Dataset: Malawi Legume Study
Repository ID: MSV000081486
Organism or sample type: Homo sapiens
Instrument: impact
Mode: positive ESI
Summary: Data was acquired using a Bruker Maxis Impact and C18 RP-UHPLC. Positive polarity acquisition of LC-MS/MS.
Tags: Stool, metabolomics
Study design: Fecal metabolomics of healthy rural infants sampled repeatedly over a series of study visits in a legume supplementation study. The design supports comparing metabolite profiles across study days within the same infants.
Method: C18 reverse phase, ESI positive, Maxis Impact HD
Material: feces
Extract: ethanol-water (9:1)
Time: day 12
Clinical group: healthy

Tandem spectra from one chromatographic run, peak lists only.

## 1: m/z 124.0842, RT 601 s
```
83.0607 4
124.0873 100
```

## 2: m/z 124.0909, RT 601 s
```
82.0645 45
83.0585 100
84.0441 37
84.0544 42
107.0609 27
```

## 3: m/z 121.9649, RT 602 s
```
121.9274 7
121.9648 100
122.0719 10
122.0966 36
```

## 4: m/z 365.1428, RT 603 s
```
90.9759 100
108.9876 5
139.1136 5
158.9419 4
158.9642 75
160.0211 4
161.0295 8
184.8976 9
195.9775 5
226.9501 50
243.1038 4
279.1485 6
305.1750 4
313.1011 4
361.3527 6
```

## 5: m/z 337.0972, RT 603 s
```
111.1196 59
125.1293 74
132.9906 78
135.0027 81
145.0340 78
168.9998 78
170.9701 74
198.9767 67
198.9933 100
199.0323 81
200.9498 81
222.1201 100
266.9824 63
278.1377 85
290.9808 59
301.0570 78
335.2139 96
```

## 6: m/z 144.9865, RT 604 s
```
121.9657 100
123.9668 6
131.9618 12
```

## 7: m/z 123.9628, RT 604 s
```
83.0580 13
105.9589 15
121.9645 9
123.9645 100
```

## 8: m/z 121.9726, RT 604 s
```
83.0630 100
```

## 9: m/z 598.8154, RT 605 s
```
90.9781 25
104.0166 5
132.9845 6
158.9662 22
163.0730 6
190.9237 6
195.9626 5
200.9607 6
210.9131 5
226.9534 100
227.9594 10
240.9870 5
262.2519 5
275.9175 7
284.8133 5
292.9242 5
294.9402 7
295.9423 5
306.9591 7
330.2514 5
331.9485 10
362.9281 20
388.8451 5
389.0740 6
430.8983 10
433.9721 6
454.9563 7
462.9616 7
504.9333 6
531.0016 11
559.0023 5
573.0004 5
596.3806 8
596.5909 11
596.6313 5
596.8686 6
```

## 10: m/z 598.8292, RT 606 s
```
90.9775 11
158.9658 11
159.9672 4
226.9507 100
227.0178 6
227.9444 6
230.9885 6
257.9640 5
258.8912 4
274.1588 6
294.9455 6
297.0671 5
301.0358 5
312.9399 5
319.2131 4
332.1136 5
362.9272 28
364.9544 6
430.9072 14
431.0095 5
432.0265 6
446.9291 5
460.9879 5
461.2899 7
467.8681 4
595.2794 7
596.5937 8
596.8315 4
```

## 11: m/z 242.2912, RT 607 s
```
85.0985 49
90.9761 47
107.9663 100
135.0406 23
139.9695 15
172.9772 25
183.1204 14
185.0448 22
199.2295 17
222.1177 22
238.1352 31
```

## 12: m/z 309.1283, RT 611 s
```
85.1019 40
93.0703 51
140.9741 38
172.9870 64
175.0359 85
195.9770 49
212.0064 34
237.1117 30
241.9954 49
266.2961 38
307.1844 36
307.2262 100
```

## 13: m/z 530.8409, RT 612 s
```
90.9744 14
158.9647 45
176.9900 4
226.9518 100
227.9518 4
298.9958 4
362.9227 8
366.8976 4
486.9853 4
```

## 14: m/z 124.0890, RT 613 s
```
78.0259 1
83.0588 2
84.0408 1
96.1341 1
108.0603 1
124.0872 100
```

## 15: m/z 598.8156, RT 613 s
```
90.9764 27
130.9705 4
147.0155 6
158.9653 40
162.9637 6
200.9403 4
200.9614 7
226.9509 100
227.9523 8
236.9996 5
252.9488 4
265.9581 5
269.0555 5
294.9444 9
295.1611 5
326.9954 7
328.8756 5
336.9283 8
362.9285 35
369.3888 6
389.0255 4
392.8872 4
424.2730 6
430.9089 21
460.8819 7
464.8732 6
484.9080 6
493.0413 5
529.0222 5
529.0682 4
529.2849 4
596.3524 4
596.3895 9
596.5253 6
```

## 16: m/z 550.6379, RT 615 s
```
87.0448 1
90.9884 1
120.9849 2
148.9358 1
158.9609 1
165.0247 1
170.0291 1
170.1877 1
181.0867 1
216.9264 2
236.9078 1
243.9347 2
259.9165 1
263.9646 1
268.9647 1
272.2068 1
277.0665 1
284.1308 1
296.3298 1
298.3442 8
299.3539 4
301.1450 1
311.9335 1
319.0410 1
319.2462 1
338.9675 1
346.9959 1
398.8657 1
404.9949 1
415.0185 1
415.8493 1
480.2110 1
480.8561 1
547.3839 1
548.6107 1
550.6304 100
```

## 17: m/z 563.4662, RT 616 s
```
90.9788 28
101.0708 6
127.0631 8
142.9430 7
158.9629 42
189.0935 10
226.9501 100
244.9780 7
260.8923 6
270.9759 6
289.0869 6
298.9794 8
300.0067 7
308.8251 8
316.9096 7
354.9754 6
356.9079 6
358.9538 6
362.9318 19
430.8624 10
430.9142 24
431.8959 8
447.2547 7
454.9687 7
516.8854 12
539.8046 9
559.8488 7
560.3870 9
560.4089 11
560.4645 8
560.5219 29
561.3337 25
561.3782 18
561.5345 7
561.7606 7
563.4604 28
```

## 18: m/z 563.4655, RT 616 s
```
90.9750 12
120.9901 5
140.0348 6
158.9619 36
226.0845 4
226.8392 4
226.9511 100
228.8587 4
233.0181 5
243.9534 6
258.8514 4
282.2863 9
292.1086 5
303.0144 4
324.8751 5
328.3290 5
359.2520 4
362.9294 25
430.9121 50
431.9041 5
461.7165 8
479.9976 4
514.4081 4
520.9775 4
560.3922 13
560.5194 40
561.3315 27
561.3823 12
561.5397 5
563.4592 23
```

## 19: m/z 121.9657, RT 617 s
```
80.9386 4
121.9657 100
```

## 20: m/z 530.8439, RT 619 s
```
90.9763 22
158.9656 38
184.8909 7
226.9529 100
256.9673 6
361.0231 5
362.9217 7
```

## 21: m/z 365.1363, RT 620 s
```
90.9768 100
122.0663 4
158.9232 6
158.9633 64
162.9961 5
163.0343 4
183.2279 6
226.9196 7
226.9521 75
227.9585 9
321.9109 4
365.1400 13
```

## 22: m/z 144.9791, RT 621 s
```
121.9658 100
122.9697 5
123.9622 4
131.9623 13
144.9821 31
```

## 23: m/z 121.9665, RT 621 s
```
103.9589 6
107.0727 4
121.9658 100
```

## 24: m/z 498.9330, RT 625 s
```
90.9760 15
158.9654 25
226.9500 100
252.8752 4
294.9360 5
320.8592 4
362.9270 12
365.0160 6
430.9765 6
```

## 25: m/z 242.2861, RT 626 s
```
85.0987 8
106.9478 4
107.9682 14
172.9789 2
242.2837 100
```

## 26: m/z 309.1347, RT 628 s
```
90.9735 95
107.9676 53
168.0401 45
172.0060 65
173.9912 53
174.9993 58
179.9728 70
196.9772 45
226.9583 58
240.9612 65
242.9351 55
249.1223 80
263.0794 68
307.1947 100
```

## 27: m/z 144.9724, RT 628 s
```
121.9655 100
123.9645 5
131.9627 14
```
